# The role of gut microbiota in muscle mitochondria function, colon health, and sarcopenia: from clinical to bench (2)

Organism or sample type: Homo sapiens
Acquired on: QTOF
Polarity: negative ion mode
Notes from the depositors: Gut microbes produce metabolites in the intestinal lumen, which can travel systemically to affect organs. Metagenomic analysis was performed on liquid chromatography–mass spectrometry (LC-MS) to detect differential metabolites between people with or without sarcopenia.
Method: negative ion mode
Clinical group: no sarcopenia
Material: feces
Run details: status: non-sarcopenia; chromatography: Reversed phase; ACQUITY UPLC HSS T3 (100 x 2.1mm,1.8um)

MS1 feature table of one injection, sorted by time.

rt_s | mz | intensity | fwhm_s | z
736 | 370.890 | 4.0e2 | 6 | -
736 | 232.869 | 3.4e2 | 4 | -
736 | 190.978 | 4.2e2 | 6 | -
736 | 178.951 | 4.1e2 | 7 | -
737 | 103.977 | 5.9e2 | 6 | -
737 | 215.901 | 4.2e2 | 5 | -
737 | 434.919 | 2.4e2 | 3 | -
737 | 212.902 | 5.0e2 | 9 | -
738 | 61.989 | 1.0e3 | 8 | -
738 | 186.886 | 5.6e2 | 7 | -
738 | 188.882 | 5.5e2 | 10 | -
738 | 276.930 | 4.9e2 | 8 | -
738 | 150.938 | 4.1e2 | 8 | -
738 | 240.924 | 9.3e2 | 4 | -
738 | 213.905 | 6.2e2 | 6 | -
739 | 146.966 | 1.3e3 | 6 | -
739 | 127.874 | 5.9e2 | 6 | -
739 | 242.919 | 5.0e2 | 4 | -
739 | 148.968 | 6.4e2 | 9 | -
739 | 206.975 | 5.1e2 | 4 | -
739 | 160.936 | 3.7e2 | 2 | -
740 | 141.937 | 4.4e2 | 7 | -
740 | 168.834 | 3.8e2 | 4 | -
740 | 191.858 | 1.1e3 | 4 | -
740 | 243.899 | 1.1e3 | 3 | -
740 | 194.956 | 9.8e2 | 10 | -
740 | 216.880 | 6.9e2 | 3 | -
740 | 218.876 | 5.4e2 | 3 | -
740 | 193.854 | 5.1e2 | 2 | -
740 | 245.895 | 3.8e2 | 2 | -
741 | 145.865 | 1.3e3 | 3 | -
741 | 143.867 | 1.2e3 | 6 | -
741 | 189.861 | 9.9e2 | 4 | -
741 | 177.913 | 8.3e2 | 4 | -
741 | 134.867 | 6.2e2 | 16 | -
741 | 147.861 | 4.5e2 | 5 | -
741 | 179.910 | 3.8e2 | 2 | -
741 | 132.868 | 4.0e2 | 19 | -
742 | 168.913 | 1.0e3 | 6 | -
742 | 241.793 | 8.2e2 | 11 | -
742 | 259.816 | 8.0e2 | 16 | -
742 | 170.910 | 5.1e2 | 7 | -
742 | 144.870 | 4.6e2 | 3 | -
742 | 208.825 | 4.5e2 | 5 | -
742 | 192.849 | 4.0e2 | 2 | -
742 | 201.834 | 3.7e2 | 2 | -
742 | 94.926 | 3.3e2 | 2 | -
742 | 170.885 | 1.5e3 | 8 | -
742 | 190.853 | 1.2e3 | 5 | -
742 | 955.968 | 1.0e3 | 4 | -
742 | 166.835 | 9.7e2 | 7 | -
742 | 92.929 | 6.4e2 | 4 | -
742 | 94.981 | 5.8e2 | 4 | -
742 | 157.863 | 4.8e2 | 10 | -
742 | 217.865 | 3.8e2 | 2 | -
743 | 193.815 | 1.0e3 | 22 | -
743 | 171.889 | 7.6e2 | 4 | -
743 | 146.866 | 6.1e2 | 2 | -
743 | 198.808 | 5.4e2 | 4 | -
743 | 173.886 | 5.1e2 | 4 | -
743 | 163.840 | 4.2e2 | 3 | -
743 | 196.811 | 4.1e2 | 20 | -
743 | 158.847 | 6.9e2 | 3 | -
743 | 172.881 | 5.8e2 | 22 | -
743 | 243.791 | 4.7e2 | 11 | -
743 | 277.770 | 4.2e2 | 5 | -
744 | 97.932 | 8.8e2 | 11 | -
744 | 216.854 | 7.5e2 | 8 | -
744 | 253.846 | 4.4e2 | 12 | -
744 | 218.875 | 5.5e2 | 3 | -
744 | 202.941 | 2.8e2 | 4 | -
745 | 222.952 | 1.1e3 | 16 | -
745 | 115.921 | 6.5e2 | 7 | -
745 | 217.870 | 5.6e2 | 3 | -
745 | 216.881 | 5.5e2 | 7 | -
745 | 252.844 | 3.5e2 | 3 | -
745 | 217.854 | 3.4e2 | 3 | -
745 | 200.904 | 3.1e2 | 4 | -
745 | 154.869 | 4.8e2 | 8 | -
745 | 161.914 | 4.0e2 | 5 | -
745 | 280.867 | 3.4e2 | 8 | -
746 | 245.895 | 1.0e3 | 6 | -
746 | 199.902 | 3.5e2 | 2 | -
746 | 294.853 | 2.8e2 | 5 | -
746 | 201.905 | 4.0e2 | 7 | -
746 | 363.941 | 2.9e2 | 3 | -
746 | 257.924 | 2.8e2 | 5 | -
747 | 141.017 | 5.1e2 | 14 | -
747 | 201.834 | 3.9e2 | 11 | -
747 | 150.938 | 2.9e2 | 7 | -
747 | 520.909 | 2.5e2 | 6 | -
748 | 177.913 | 8.4e2 | 9 | -
748 | 179.910 | 3.7e2 | 6 | -
748 | 283.263 | 2.6e2 | 4 | -
748 | 141.937 | 4.2e2 | 6 | -
749 | 146.966 | 1.1e3 | 16 | -
749 | 232.873 | 4.0e2 | 17 | -
749 | 363.941 | 3.1e2 | 3 | -
749 | 254.857 | 3.1e2 | 5 | -
751 | 170.911 | 2.9e2 | 5 | -
